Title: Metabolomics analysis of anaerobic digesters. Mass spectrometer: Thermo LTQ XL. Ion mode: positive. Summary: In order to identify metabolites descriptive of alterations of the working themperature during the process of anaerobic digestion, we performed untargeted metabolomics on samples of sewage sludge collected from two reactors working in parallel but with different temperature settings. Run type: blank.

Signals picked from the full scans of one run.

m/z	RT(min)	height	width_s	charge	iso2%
302.305	22.95	9.4e3	6	-	-
268.097	22.97	3.4e4	5	-	-
164.140	22.97	1.3e4	14	-	-
164.081	22.97	1.3e4	7	-	-
165.116	22.97	1.3e4	6	-	-
59.060	23.00	1.5e4	11	-	-
199.001	23.01	1.1e4	53	-	-
297.965	23.01	8.1e3	20	-	-
79.989	23.04	2.1e5	11	-	-
246.206	23.04	3.0e4	222	-	-
60.044	23.07	2.8e5	11	-	-
325.073	23.09	2.6e4	4	-	-
611.172	23.15	8.1e3	21	-	-
164.107	23.16	1.2e5	14	-	-
286.106	23.16	2.8e4	14	-	-
164.119	23.16	2.6e4	26	-	-
326.067	23.16	2.0e4	5	-	-
164.113	23.18	1.1e5	42	-	-
325.073	23.18	2.6e4	21	-	-
164.171	23.18	2.4e4	56	-	-
345.170	23.18	1.3e4	6	-	-
164.106	23.19	1.0e5	4	-	-
164.098	23.19	1.9e4	8	-	-
74.096	23.21	3.7e5	6	-	-
196.918	23.21	1.2e4	9	-	-
269.101	23.21	1.2e4	35	-	-
164.093	23.25	1.2e4	24	-	-
166.114	23.28	2.5e4	64	-	-
286.124	23.30	1.0e4	13	-	-
99.091	23.30	9.9e3	8	-	-
74.096	23.31	3.5e5	7	-	-
268.097	23.31	2.6e4	23	-	-
79.989	23.34	1.9e5	38	-	-
123.091	23.34	1.5e5	59	-	-
64.015	23.34	5.9e4	22	-	-
176.139	23.34	1.4e4	56	-	-
406.203	23.34	9.3e3	48	-	-
243.287	23.34	8.1e3	17	-	-
60.044	23.36	2.7e5	14	-	-
59.061	23.37	1.1e4	10	-	-
222.152	23.37	9.6e3	25	-	-
610.178	23.37	8.2e3	56	-	-
195.087	23.39	9.6e3	26	-	-
164.079	23.40	1.9e4	7	-	-
286.099	23.40	9.9e3	5	-	-
112.896	23.40	9.2e3	11	-	-
593.201	23.40	8.7e3	72	-	-
146.099	23.45	1.6e4	8	-	-
325.073	23.47	2.3e4	11	-	-
164.140	23.48	1.8e4	25	-	-
571.220	23.48	8.2e3	47	-	-
74.096	23.50	3.6e5	11	-	-
268.098	23.50	2.1e4	20	-	-
326.068	23.50	2.1e4	32	-	-
81.988	23.51	9.8e3	40	-	-
88.075	23.53	1.8e5	75	-	-
286.099	23.53	9.4e3	6	-	-
391.284	23.56	9.9e3	15	-	-
164.106	23.57	7.0e4	7	-	-
268.098	23.59	2.3e4	16	-	-
164.125	23.59	1.0e4	36	-	-
224.128	23.59	8.6e3	17	-	-
88.075	23.60	2.1e5	5	1	-
286.125	23.60	1.1e4	26	-	-
164.130	23.62	8.7e3	25	-	-
114.091	23.63	1.9e4	5	-	-
146.094	23.63	1.8e4	18	-	-
286.099	23.63	1.2e4	8	-	-
289.113	23.65	1.1e4	22	-	-
164.080	23.66	2.0e4	25	-	-
164.099	23.66	1.6e4	22	-	-
286.129	23.68	9.2e3	20	-	-
64.015	23.69	4.1e4	22	-	-
81.988	23.69	9.8e3	8	-	-
60.044	23.71	2.7e5	14	-	-
166.116	23.71	9.1e3	28	-	-
164.131	23.71	8.6e3	16	-	-
74.096	23.72	3.2e5	5	-	-
164.127	23.72	1.2e4	9	-	-
164.091	23.72	9.1e3	30	-	-
118.086	23.75	8.0e4	92	-	-
136.940	23.75	1.0e4	34	-	-
130.161	23.75	8.3e3	9	-	-
166.106	23.77	2.4e5	37	-	-
88.075	23.77	2.1e5	11	-	-
101.071	23.77	1.3e4	12	-	-
60.044	23.80	2.5e5	5	-	-
286.106	23.81	2.5e4	13	-	-
325.072	23.81	2.5e4	16	-	-
326.066	23.81	2.4e4	18	-	-
458.347	23.81	1.0e4	14	-	-
193.143	23.81	8.3e3	13	-	-
146.094	23.83	2.1e4	12	-	-
81.987	23.85	1.2e4	18	-	-
60.044	23.86	2.6e5	5	-	-
79.989	23.86	1.9e5	14	-	-
88.075	23.91	2.2e5	6	-	-
164.140	23.91	1.4e4	8	-	-
269.101	23.91	1.1e4	11	-	-
165.109	23.92	3.5e5	19	-	-
